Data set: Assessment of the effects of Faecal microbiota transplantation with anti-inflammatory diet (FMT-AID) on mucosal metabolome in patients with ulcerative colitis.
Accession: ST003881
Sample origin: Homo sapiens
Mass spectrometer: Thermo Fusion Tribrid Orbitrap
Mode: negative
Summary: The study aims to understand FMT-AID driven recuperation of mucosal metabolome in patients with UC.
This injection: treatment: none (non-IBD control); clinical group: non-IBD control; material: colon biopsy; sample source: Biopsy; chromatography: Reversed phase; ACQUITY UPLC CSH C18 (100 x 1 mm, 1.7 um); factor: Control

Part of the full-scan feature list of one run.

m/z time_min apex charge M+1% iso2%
400.1562 10.76 1.1e4 - - -
568.2660 10.79 6.7e4 1 29 -
405.1740 10.79 2.8e4 - - -
600.2038 10.79 2.1e4 - - -
464.2020 10.79 2.1e4 - - -
378.2861 10.79 2.0e4 - - -
594.3961 10.79 1.8e4 - - -
325.1187 10.79 1.4e4 - - -
136.8915 10.79 1.2e4 - - -
293.1795 10.82 1.0e5 - - -
173.5395 10.82 5.5e4 - - -
442.1665 10.82 4.6e4 1 26 -
353.2158 10.82 3.9e4 1 23 -
260.0317 10.82 2.8e4 - - -
249.1532 10.82 2.6e4 - - -
102.9377 10.82 1.1e4 - - -
465.3373 10.82 1.0e4 - - -
351.2541 10.82 1.0e4 - - -
544.4505 10.82 7.8e3 - - -
496.3411 10.85 1.1e5 1 28 -
438.2628 10.85 5.7e4 - - -
299.2230 10.85 4.4e4 - - -
301.2386 10.85 3.5e4 - - -
612.3313 10.85 3.3e4 1 36 -
367.2314 10.85 2.8e4 - - -
437.3038 10.85 2.6e4 - - -
535.3096 10.85 1.9e4 - - -
339.1879 10.85 1.2e4 - - -
321.2204 10.85 9.8e3 - - -
280.2364 10.85 8.9e3 - - -
333.2205 10.88 1.1e5 - - -
632.3185 10.88 5.1e4 - - -
494.3255 10.88 4.5e4 1 22 -
489.2861 10.88 4.1e4 1 25 -
335.2176 10.88 3.2e4 - - -
554.4792 10.88 2.5e4 - - -
367.2466 10.88 1.9e4 - - -
458.2680 10.88 1.9e4 - - -
747.3993 10.88 1.8e4 - - -
65.3700 10.88 1.4e4 - - -
335.2359 10.88 1.2e4 - - -
445.3328 10.88 1.1e4 - - -
529.2809 10.91 6.0e4 - - -
319.1915 10.91 3.3e4 - - -
539.3389 10.91 2.7e4 - - -
500.2566 10.91 2.5e4 - - -
476.2978 10.91 1.4e4 - - -
477.3432 10.94 5.5e4 1 22 -
544.2663 10.94 4.6e4 - - -
325.1960 10.94 2.4e4 - - -
185.1183 10.94 1.6e4 - - -
100.9220 10.94 9.3e3 - - -
115.9065 10.94 8.2e3 - - -
138.0559 10.94 8.0e3 - - -
403.3066 10.97 1.0e5 - - -
395.2747 10.97 4.5e4 1 22 -
134.8945 10.97 3.6e4 - - -
727.4182 10.97 2.3e4 - - -
461.3274 10.97 9.5e3 - - -
552.3308 11.00 8.1e4 1 32 -
554.3829 11.00 5.8e4 1 24 -
437.2676 11.00 3.8e4 1 23 -
91.0129 11.00 3.0e4 - - -
365.2699 11.00 3.0e4 - - -
337.2059 11.00 2.0e4 - - -
467.3145 11.00 1.7e4 - - -
593.4788 11.00 1.4e4 - - -
173.9261 11.00 1.2e4 - - -
333.2683 11.00 9.4e3 - - -
729.5639 11.00 8.4e3 - - -
434.2679 11.03 8.6e4 - - -
614.3466 11.03 5.1e4 - - -
401.2464 11.03 5.0e4 - - -
778.5607 11.03 4.7e4 1 41 -
788.5455 11.03 3.9e4 - - -
511.3039 11.03 2.5e4 - - -
383.1897 11.03 2.4e4 - - -
547.3964 11.03 2.0e4 - - -
470.1976 11.03 1.6e4 - - -
325.2526 11.03 1.3e4 - - -
463.3434 11.03 1.1e4 - - -
339.2539 11.03 1.1e4 - - -
177.0404 11.03 1.1e4 - - -
227.1290 11.03 1.0e4 - - -
283.2644 11.06 4.8e4 1 18 -
276.1607 11.06 1.1e4 - - -
465.3584 11.06 9.5e3 - - -
178.9773 11.06 8.9e3 - - -
140.0352 11.06 8.9e3 - - -
138.0195 11.06 7.8e3 - - -
257.2124 11.09 5.6e4 - - -
626.2770 11.09 4.3e4 - - -
540.3623 11.09 2.6e4 - - -
540.1875 11.09 2.3e4 - - -
612.2617 11.09 2.3e4 - - -
557.3211 11.09 2.0e4 - - -
325.2383 11.09 1.9e4 - - -
312.9729 11.09 8.3e3 - - -
530.3021 11.12 9.6e4 1 24 -
422.2679 11.12 8.4e4 - - -
